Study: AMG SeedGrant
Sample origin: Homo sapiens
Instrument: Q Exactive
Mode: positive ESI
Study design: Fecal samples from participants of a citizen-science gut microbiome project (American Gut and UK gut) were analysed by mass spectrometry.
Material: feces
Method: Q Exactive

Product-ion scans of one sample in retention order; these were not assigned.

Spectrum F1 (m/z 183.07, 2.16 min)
1. 177.9557/31
2. 165.0545/636
3. 159.9689/343
4. 155.9742/41
5. 141.9585/335
6. 139.1228/29
7. 137.0596/492
8. 131.9742/407
9. 123.0441/114
10. 122.0963/40
11. 113.9639/999
12. 105.0337/22
13. 90.9481/59

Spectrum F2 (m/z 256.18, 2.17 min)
1. 239.1486/999
2. 195.1222/49
3. 180.0655/24
4. 177.1120/103
5. 151.0964/49
6. 133.0859/563
7. 89.0602/505

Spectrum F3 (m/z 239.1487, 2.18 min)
1. 239.1491/172
2. 195.1226/35
3. 177.1121/68
4. 151.0965/55
5. 133.0859/567
6. 107.0705/23
7. 89.0602/999

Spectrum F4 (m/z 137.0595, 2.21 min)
1. 137.0596/999
2. 119.0496/97
3. 113.9636/46
4. 113.0362/168
5. 109.0650/376
6. 97.9919/55
7. 95.0858/148
8. 95.0498/37
9. 93.0705/81
10. 91.0547/252
11. 81.9422/36
12. 81.0702/299
13. 80.9484/37
14. 79.0549/53

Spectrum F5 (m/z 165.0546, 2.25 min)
1. 165.0546/640
2. 141.9786/174
3. 137.0597/999
4. 123.0442/246
5. 118.9632/35
6. 109.0650/37

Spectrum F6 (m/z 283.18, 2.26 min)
1. 239.1499/53
2. 195.1228/53
3. 177.1120/195
4. 133.0859/772
5. 107.0706/25
6. 89.0602/999
7. 87.0447/23

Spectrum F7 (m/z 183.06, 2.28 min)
1. 177.9558/32
2. 165.0545/999
3. 159.9690/293
4. 155.9745/42
5. 141.9586/291
6. 137.0597/762
7. 131.9742/332
8. 123.0442/151
9. 113.9639/844
10. 105.0338/22
11. 90.9481/52

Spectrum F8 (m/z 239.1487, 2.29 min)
1. 239.1494/190
2. 195.1229/47
3. 177.1119/78
4. 151.0964/51
5. 133.0860/628
6. 107.0705/31
7. 89.0602/999

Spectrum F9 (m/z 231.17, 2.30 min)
1. 231.1699/999
2. 213.1599/16
3. 185.1646/193
4. 132.1020/540
5. 118.0864/18
6. 115.0867/45
7. 86.0970/757

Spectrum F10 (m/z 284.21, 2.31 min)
1. 284.2064/35
2. 239.1487/999
3. 195.1220/28
4. 178.1154/40
5. 177.1120/86
6. 151.0961/36
7. 134.0893/102
8. 133.0859/369
9. 90.0635/110
10. 89.0602/412

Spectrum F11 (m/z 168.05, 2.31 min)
1. 155.0463/84
2. 154.9694/24
3. 148.0570/119
4. 146.0412/243
5. 144.9820/23
6. 144.9611/91
7. 139.9820/282
8. 139.0516/999
9. 138.0185/138
10. 133.0340/23
11. 126.9721/28
12. 126.0438/423
13. 117.0385/101
14. 116.9664/341
15. 113.0363/31
16. 104.0313/26

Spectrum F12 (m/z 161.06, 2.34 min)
1. 148.0567/186
2. 139.0515/866
3. 137.9868/999
4. 128.9507/25
5. 126.0439/311
6. 117.0386/27
7. 114.9715/246
8. 113.0362/69
9. 104.0313/28
10. 96.9608/27
11. 91.0235/22
12. 78.9503/88

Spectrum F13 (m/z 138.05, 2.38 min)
1. 132.9588/43
2. 128.9507/260
3. 121.0646/56
4. 120.0447/29
5. 114.9711/999
6. 110.0603/96
7. 98.9750/25
8. 96.9609/54
9. 84.9602/52
10. 82.0734/22
11. 82.0653/25
12. 78.9502/118

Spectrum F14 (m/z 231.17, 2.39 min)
1. 231.1697/611
2. 185.1646/122
3. 149.0957/36
4. 132.1018/318
5. 129.1019/29
6. 118.0865/43
7. 115.0868/92
8. 86.0969/999
9. 84.0812/34

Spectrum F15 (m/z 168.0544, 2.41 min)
1. 168.0542/999
2. 163.0277/44
3. 155.0466/109
4. 148.0569/160
5. 146.0411/305
6. 144.9609/35
7. 139.9821/136
8. 139.0515/885
9. 133.0335/75
10. 130.0463/19
11. 126.0439/410
12. 117.0385/80
13. 116.9664/136
14. 113.0363/51
15. 104.0311/18

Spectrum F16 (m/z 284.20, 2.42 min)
1. 240.1520/46
2. 239.1489/41
3. 196.1259/46
4. 195.1220/25
5. 178.1154/205
6. 177.1121/99
7. 134.0893/516
8. 133.0860/542
9. 107.0707/20
10. 90.0635/483
11. 89.0602/999

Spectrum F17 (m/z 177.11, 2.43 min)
1. 177.1128/205
2. 158.9613/99
3. 153.9557/157
4. 149.0231/153
5. 146.9612/400
6. 146.0414/34
7. 135.9452/209
8. 133.0864/44
9. 128.9508/575
10. 125.9616/33
11. 107.9506/28
12. 105.9359/23
13. 103.0756/25
14. 90.9480/24
15. 89.0602/999
16. 88.9691/43
17. 84.0820/23

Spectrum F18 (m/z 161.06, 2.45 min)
1. 148.0568/178
2. 139.0516/999
3. 137.9868/85
4. 126.0439/390
5. 119.0017/27
6. 117.0386/49
7. 113.0361/63
8. 104.0309/46

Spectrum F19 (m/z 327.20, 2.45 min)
1. 327.2009/327
2. 309.0105/422
3. 307.1335/153
4. 284.1793/240
5. 283.1740/70
6. 261.0080/276
7. 239.1477/42
8. 233.0103/35
9. 177.1124/228
10. 133.0858/999
11. 120.0805/31
12. 116.0710/39
13. 89.0602/953
14. 87.0445/46
15. 75.0085/31

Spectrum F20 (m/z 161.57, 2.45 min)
1. 148.0567/175
2. 139.0515/999
3. 138.9859/98
4. 137.9869/36
5. 137.0123/20
6. 135.0493/28
7. 126.0439/396
8. 119.0018/36
9. 117.0385/52
10. 115.9705/25
11. 113.0362/67
12. 104.0309/57

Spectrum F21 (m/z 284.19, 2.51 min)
1. 240.1522/54
2. 196.1261/52
3. 178.1155/197
4. 177.1120/108
5. 134.0893/539
6. 133.0860/545
7. 90.0635/515
8. 89.0602/999

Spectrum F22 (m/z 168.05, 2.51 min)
1. 163.0282/29
2. 155.0463/63
3. 148.0568/179
4. 146.0410/242
5. 139.9822/47
6. 139.0515/999
7. 135.0491/28
8. 133.0332/40
9. 126.0438/384
10. 117.0386/80
11. 116.9663/58
12. 113.0361/55
13. 104.0312/32

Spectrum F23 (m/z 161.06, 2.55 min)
1. 148.0567/183
2. 139.0515/999
3. 137.9867/108
4. 135.0488/21
5. 126.0438/359
6. 119.0015/31
7. 117.0385/61
8. 114.9713/31
9. 113.0361/59
10. 104.0310/45
11. 91.0233/21

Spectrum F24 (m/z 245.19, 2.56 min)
1. 199.1807/40
2. 132.1020/51
3. 129.1024/33
4. 86.0969/999
5. 84.0813/26

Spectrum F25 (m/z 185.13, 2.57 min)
1. 185.1284/489
2. 168.1018/86
3. 139.0751/51
4. 126.0914/999
5. 117.9801/40
6. 114.9564/34
7. 83.0861/170

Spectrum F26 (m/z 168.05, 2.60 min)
1. 163.0275/33
2. 155.0463/24
3. 150.0555/24
4. 148.0569/198
5. 146.0411/245
6. 144.9609/58
7. 139.9820/160
8. 139.0515/999
9. 126.9716/21
10. 126.0914/23
11. 126.0437/442
12. 123.0805/29
13. 117.0390/89
14. 116.9662/227
15. 113.0361/57
16. 104.0308/26

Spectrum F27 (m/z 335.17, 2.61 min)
1. 335.1673/999
2. 303.1411/424
3. 251.0801/14

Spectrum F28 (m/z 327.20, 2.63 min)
1. 327.2013/490
2. 283.1745/57
3. 239.1484/48
4. 221.1389/42
5. 210.1126/21
6. 195.1230/30
7. 177.1121/258
8. 133.0860/929
9. 115.0757/22
10. 89.0602/999
11. 87.0445/30

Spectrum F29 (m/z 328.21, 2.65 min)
1. 283.1747/999
2. 239.1485/24
3. 195.1225/24
4. 178.1152/22
5. 177.1120/129
6. 134.0892/54
7. 133.0859/300
8. 116.0708/33
9. 103.0393/22
10. 90.0634/29
11. 89.0601/283

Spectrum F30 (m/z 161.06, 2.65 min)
1. 148.0567/174
2. 143.0705/27
3. 139.0515/999
4. 137.9868/554
5. 126.0439/357
6. 119.0016/22
7. 117.0388/41
8. 114.9712/136
9. 113.0364/68
